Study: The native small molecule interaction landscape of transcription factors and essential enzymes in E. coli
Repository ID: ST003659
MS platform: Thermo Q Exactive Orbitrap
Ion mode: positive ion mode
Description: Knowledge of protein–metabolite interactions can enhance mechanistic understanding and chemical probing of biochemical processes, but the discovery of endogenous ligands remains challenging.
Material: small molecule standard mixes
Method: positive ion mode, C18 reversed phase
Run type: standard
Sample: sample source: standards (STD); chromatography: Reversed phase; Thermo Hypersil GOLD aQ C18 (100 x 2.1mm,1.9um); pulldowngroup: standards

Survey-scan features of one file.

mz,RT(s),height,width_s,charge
564.360,171,3.6e4,4,-
267.123,171,2.6e4,11,-
195.043,171,1.2e4,31,-
243.087,171,9.4e3,7,-
251.128,173,9.4e4,6,1
150.092,173,8.5e4,4,-
250.016,173,3.8e4,4,-
172.073,173,2.6e4,4,-
400.068,173,1.8e4,6,-
368.292,173,1.4e4,7,-
266.911,173,1.3e4,22,-
278.929,173,1.1e4,16,-
187.097,174,2.1e4,7,-
207.102,174,1.4e4,25,-
213.160,174,8.8e3,17,-
199.097,175,5.6e4,7,-
216.123,175,3.2e4,4,-
249.113,175,1.4e4,36,-
209.081,175,1.1e4,18,-
192.976,175,1.0e4,14,-
243.028,175,9.0e3,19,-
269.102,175,8.9e3,6,-
227.164,175,6.8e3,9,-
240.139,176,9.2e4,6,-
336.202,176,1.4e4,10,-
276.842,176,1.3e4,84,-
315.123,176,1.2e4,9,-
184.112,176,1.1e4,7,-
329.178,176,1.1e4,33,-
201.112,176,9.3e3,11,-
309.900,176,7.7e3,12,-
317.137,177,2.6e4,6,-
155.070,177,1.9e4,71,-
235.097,177,1.6e4,31,-
325.128,177,1.1e4,7,-
165.055,177,1.1e4,30,-
475.326,178,4.8e4,7,-
319.118,178,4.0e4,6,-
299.111,178,3.0e4,4,-
277.144,178,2.6e4,4,-
281.102,178,2.2e4,20,-
295.154,178,1.8e4,8,-
277.129,178,1.7e4,6,-
259.027,178,1.3e4,14,-
239.201,178,8.0e3,6,-
163.148,178,7.9e3,11,-
186.936,178,7.9e3,16,-
186.089,179,7.7e4,6,-
326.175,179,4.4e4,12,-
249.076,179,3.0e4,11,-
161.060,179,2.3e4,10,-
344.186,179,2.1e4,17,-
245.047,179,2.1e4,9,-
259.063,179,1.4e4,11,-
226.159,179,1.2e4,20,-
376.239,179,1.1e4,6,-
245.011,179,1.0e4,7,-
218.191,179,9.2e3,9,-
211.061,179,8.1e3,14,-
190.964,179,6.6e3,9,-
237.113,180,5.0e4,7,-
281.137,180,3.9e4,8,-
237.185,180,2.4e4,28,-
295.116,180,2.0e4,21,-
207.876,180,1.1e4,18,-
297.233,180,1.1e4,18,-
209.190,180,8.8e3,19,-
264.913,180,8.8e3,7,-
159.117,180,8.7e3,8,-
227.001,181,1.1e5,7,-
333.134,181,4.5e4,9,-
215.050,181,2.2e4,4,-
241.016,181,2.1e4,6,-
380.280,181,1.9e4,7,-
322.181,181,1.5e4,7,-
199.058,181,8.7e3,18,-
322.202,183,1.2e5,4,1
243.123,183,5.4e4,9,-
349.129,183,2.5e4,14,-
307.118,183,8.0e3,9,-
566.429,184,1.4e5,4,1
259.094,184,3.6e4,6,-
267.087,184,2.4e4,9,-
283.116,184,2.3e4,12,-
219.102,184,2.2e4,12,-
201.091,184,1.9e4,7,-
534.334,184,1.5e4,11,-
224.136,184,1.5e4,10,-
207.066,184,1.4e4,29,-
196.206,184,1.3e4,8,-
195.102,185,6.3e4,11,-
251.186,185,3.0e4,8,-
336.124,185,2.8e4,6,-
186.149,185,2.2e4,9,-
321.132,185,1.8e4,16,-
245.139,185,1.7e4,4,-
299.149,185,1.2e4,29,-
269.102,185,9.0e3,9,-
157.086,185,8.5e3,22,-
215.001,186,1.6e5,4,-
